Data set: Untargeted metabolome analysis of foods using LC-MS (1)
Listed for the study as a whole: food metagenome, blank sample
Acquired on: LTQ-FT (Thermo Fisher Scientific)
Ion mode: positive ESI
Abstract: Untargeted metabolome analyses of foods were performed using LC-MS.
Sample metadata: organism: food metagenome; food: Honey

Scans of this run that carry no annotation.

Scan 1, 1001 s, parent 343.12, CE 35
324.212: 100
324.894: 36
307.122: 21
271.125: 20
260.219: 16
235.168: 16
210.991: 15
315.175: 15
299.039: 12
232.077: 11
229.245: 10
269.321: 10
276.970: 10
232.962: 9
163.078: 9
272.895: 8
215.201: 7
295.344: 6
316.043: 6
259.097: 6
179.075: 6
314.266: 5
180.177: 5
300.785: 4

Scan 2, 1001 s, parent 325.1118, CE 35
309.143: 100
290.977: 100
273.013: 29
249.244: 14
251.118: 13
258.882: 12
162.844: 12
236.952: 11
165.185: 11
260.846: 11
285.266: 10
299.094: 8
147.143: 8
151.043: 8
252.822: 8
288.985: 8
269.019: 7
191.078: 7
267.006: 6
230.900: 6
182.954: 4
270.263: 4
198.988: 4
243.115: 4

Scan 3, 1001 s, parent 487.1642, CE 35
325.905: 100
324.826: 73
289.887: 46
370.226: 19
289.110: 18
398.275: 18
452.142: 14
254.230: 13
272.191: 10
470.277: 8
389.883: 8
336.982: 6
469.429: 6
471.256: 6
165.211: 5
315.270: 4
232.127: 4

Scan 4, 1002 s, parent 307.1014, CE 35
288.982: 100
270.981: 32
162.893: 13
144.960: 12
261.052: 11
199.028: 8
253.105: 7
240.998: 7
242.947: 7
279.098: 7
127.019: 6
229.083: 6
180.988: 5
216.956: 5
116.922: 4

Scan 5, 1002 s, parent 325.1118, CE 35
291.040: 100
309.077: 93
288.898: 26
260.708: 24
273.014: 19
299.079: 12
164.865: 12
281.068: 11
271.104: 11
255.175: 8
251.108: 7
259.031: 6
237.008: 6
164.009: 6
285.000: 5
225.003: 5
249.110: 5
263.184: 5
297.162: 4
193.909: 4

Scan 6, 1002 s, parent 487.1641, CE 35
326.016: 100
325.024: 54
290.067: 25
362.224: 21
289.095: 15
470.265: 15
398.224: 14
428.205: 10
338.655: 9
461.304: 7
258.932: 7
452.251: 6
301.937: 5
210.136: 4

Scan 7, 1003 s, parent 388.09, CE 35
297.982: 100
379.194: 30
370.259: 18
289.208: 15
354.974: 6

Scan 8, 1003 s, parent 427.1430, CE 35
264.963: 100
324.862: 39
409.121: 24
246.900: 22
390.856: 16
228.976: 12
330.958: 9
198.822: 9
373.063: 9
307.089: 9
381.032: 8
211.001: 8
288.836: 8
408.212: 6
196.086: 6
367.142: 6
337.014: 6
383.269: 4
410.261: 4

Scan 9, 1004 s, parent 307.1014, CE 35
288.921: 100
271.018: 31
261.012: 17
228.964: 15
253.129: 12
144.979: 12
240.888: 11
162.965: 9
199.074: 8
242.832: 7
258.920: 7
279.130: 7
127.007: 6

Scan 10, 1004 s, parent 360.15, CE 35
324.887: 100
342.080: 22
288.916: 8
342.937: 5
332.173: 4

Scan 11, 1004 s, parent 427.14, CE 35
264.916: 100
325.047: 54
409.223: 42
228.954: 25
390.886: 21
288.922: 19
247.181: 15
198.857: 13
367.106: 10
319.118: 9
373.122: 9
258.861: 9
385.059: 8
336.816: 8
211.157: 6
307.059: 6
405.441: 6
331.031: 5
381.752: 5
287.908: 5
349.075: 5
180.930: 4

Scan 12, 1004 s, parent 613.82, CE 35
442.201: 100
532.595: 59
577.330: 39
353.184: 34
442.992: 25
433.059: 19
595.000: 15
397.084: 15
355.321: 10
413.936: 10
438.792: 10
484.275: 9
379.068: 7

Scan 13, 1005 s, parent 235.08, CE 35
216.985: 100
189.012: 41
207.049: 30
179.024: 29
193.065: 26
199.068: 21
204.986: 15
139.072: 7
191.125: 7
144.856: 5
180.898: 5
151.047: 5
170.945: 4
177.160: 4

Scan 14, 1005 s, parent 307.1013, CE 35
289.035: 100
270.988: 36
144.957: 14
253.048: 12
261.075: 12
241.025: 10
229.099: 9
243.048: 9
163.015: 9
199.000: 8
127.000: 6
216.968: 5
181.010: 5
277.073: 4
116.950: 4
224.899: 4

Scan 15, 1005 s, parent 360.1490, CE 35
324.859: 100
342.082: 21
288.860: 9
332.295: 5

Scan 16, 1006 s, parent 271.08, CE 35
252.970: 100
235.091: 41
126.983: 32
193.045: 27
222.976: 16
108.999: 16
211.110: 14
225.002: 13
181.073: 12
243.004: 12
207.085: 11
162.951: 11
195.196: 10
241.068: 10
179.117: 9
98.930: 9
144.984: 8
151.046: 8
146.864: 7
197.126: 6
205.035: 6
84.923: 6
135.077: 5
217.129: 5
176.982: 4
160.897: 4
189.117: 4

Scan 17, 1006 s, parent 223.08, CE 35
204.972: 100
176.965: 47
186.998: 32
193.070: 9
168.943: 8
195.023: 6
96.914: 5
162.937: 5
158.876: 4

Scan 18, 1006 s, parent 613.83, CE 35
443.271: 100
595.283: 52
442.372: 33
532.202: 31
596.466: 27
451.254: 17
559.104: 13
529.272: 12
396.816: 12
433.038: 11
582.817: 11
453.316: 10
452.283: 7
538.422: 7
523.747: 5
354.265: 4
578.245: 4

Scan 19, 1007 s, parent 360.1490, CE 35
324.872: 100
342.047: 20
289.079: 7
342.933: 5
162.811: 4

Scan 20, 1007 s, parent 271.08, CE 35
253.055: 100
126.943: 16
225.027: 13
181.066: 13
211.029: 13
241.037: 12
192.983: 12
205.104: 11
223.002: 11
235.059: 9
165.035: 7
109.024: 6
206.900: 6
154.997: 5
243.080: 5
144.946: 5
216.997: 5
167.109: 5
189.105: 4

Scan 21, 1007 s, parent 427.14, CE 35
264.890: 100
324.998: 67
409.114: 59
228.826: 30
246.986: 25
367.254: 18
336.761: 18
288.903: 14
391.018: 12
307.095: 11
264.030: 10
262.870: 10
319.124: 9
199.054: 8
270.887: 8
348.909: 8
390.168: 6
383.386: 6
179.227: 4

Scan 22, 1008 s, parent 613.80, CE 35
443.169: 100
596.573: 47
484.117: 38
455.949: 26

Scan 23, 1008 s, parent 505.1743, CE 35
488.344: 100
326.019: 40
183.236: 6
487.366: 6
422.181: 5
470.361: 5

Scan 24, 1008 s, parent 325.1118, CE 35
288.842: 100
270.969: 26
258.716: 18
306.965: 15
162.977: 12
144.969: 8
253.089: 7
127.012: 5

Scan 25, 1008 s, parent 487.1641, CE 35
325.014: 100
288.848: 20
451.036: 7
307.050: 5
271.100: 5

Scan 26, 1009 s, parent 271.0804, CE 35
253.030: 100
235.024: 23
241.076: 19
225.031: 17
193.077: 16
126.903: 13
173.042: 11
180.985: 11
206.930: 11
211.077: 11
243.014: 11
189.031: 9
223.152: 9
108.943: 8
178.971: 7
144.926: 6
97.033: 6
150.944: 5
165.131: 5
205.077: 5
217.055: 5
197.161: 4
163.038: 4

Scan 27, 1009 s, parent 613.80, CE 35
443.311: 100
442.471: 81
595.139: 56
320.249: 23
355.092: 16
451.130: 14
544.138: 11
171.975: 9
415.062: 8
425.660: 7
352.965: 6
487.325: 5
324.662: 4
484.175: 4

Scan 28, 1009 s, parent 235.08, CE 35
217.008: 100
188.881: 25
199.021: 24
181.184: 12
193.227: 10
171.019: 8
206.894: 8
126.951: 8
144.983: 7
176.998: 6
191.182: 5
178.959: 5
187.028: 4

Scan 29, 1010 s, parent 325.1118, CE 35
288.841: 100
270.966: 23
258.871: 17
306.940: 15
162.861: 14
144.899: 8
252.876: 6

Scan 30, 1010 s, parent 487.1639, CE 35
325.035: 100
288.874: 21
307.133: 8
271.018: 5
258.972: 5
451.071: 5
469.105: 4

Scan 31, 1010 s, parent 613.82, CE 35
443.241: 100
595.142: 31
532.394: 26
452.533: 17
596.230: 14
451.257: 14
402.786: 11
493.194: 11
388.441: 9
578.147: 8
485.045: 8
603.413: 7
357.281: 7
488.279: 5
439.376: 4

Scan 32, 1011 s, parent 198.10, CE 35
179.913: 100
162.811: 26
180.781: 8

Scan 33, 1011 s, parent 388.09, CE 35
297.997: 100
379.255: 42
370.176: 12
288.940: 7

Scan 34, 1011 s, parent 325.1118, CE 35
289.033: 100
270.975: 30
306.935: 22
162.950: 14
259.055: 11
252.912: 10
144.845: 9
246.927: 5
216.920: 4

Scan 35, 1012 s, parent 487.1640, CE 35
325.011: 100
288.825: 17
451.109: 6
307.007: 5
271.028: 4

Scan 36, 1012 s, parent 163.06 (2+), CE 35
144.872: 100
116.976: 74
134.913: 21
126.929: 10
114.816: 9

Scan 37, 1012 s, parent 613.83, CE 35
576.982: 100
451.932: 100
442.031: 90
443.016: 64
361.151: 58
390.874: 30
469.974: 26
523.135: 26

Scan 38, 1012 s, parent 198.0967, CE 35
179.949: 100
162.851: 25
180.866: 5

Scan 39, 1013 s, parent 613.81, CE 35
443.323: 100
578.163: 74
361.212: 59
596.692: 57
576.873: 49
442.325: 36
355.233: 23
486.671: 18
595.235: 18
433.226: 16
289.099: 14
511.025: 14
451.294: 11
532.729: 9
484.429: 8
411.345: 8

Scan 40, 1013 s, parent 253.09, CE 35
234.967: 100
217.001: 41
207.041: 20
189.069: 11
199.012: 11
193.100: 9
225.047: 8
186.818: 7
126.922: 6
223.105: 6
96.907: 5
204.996: 5
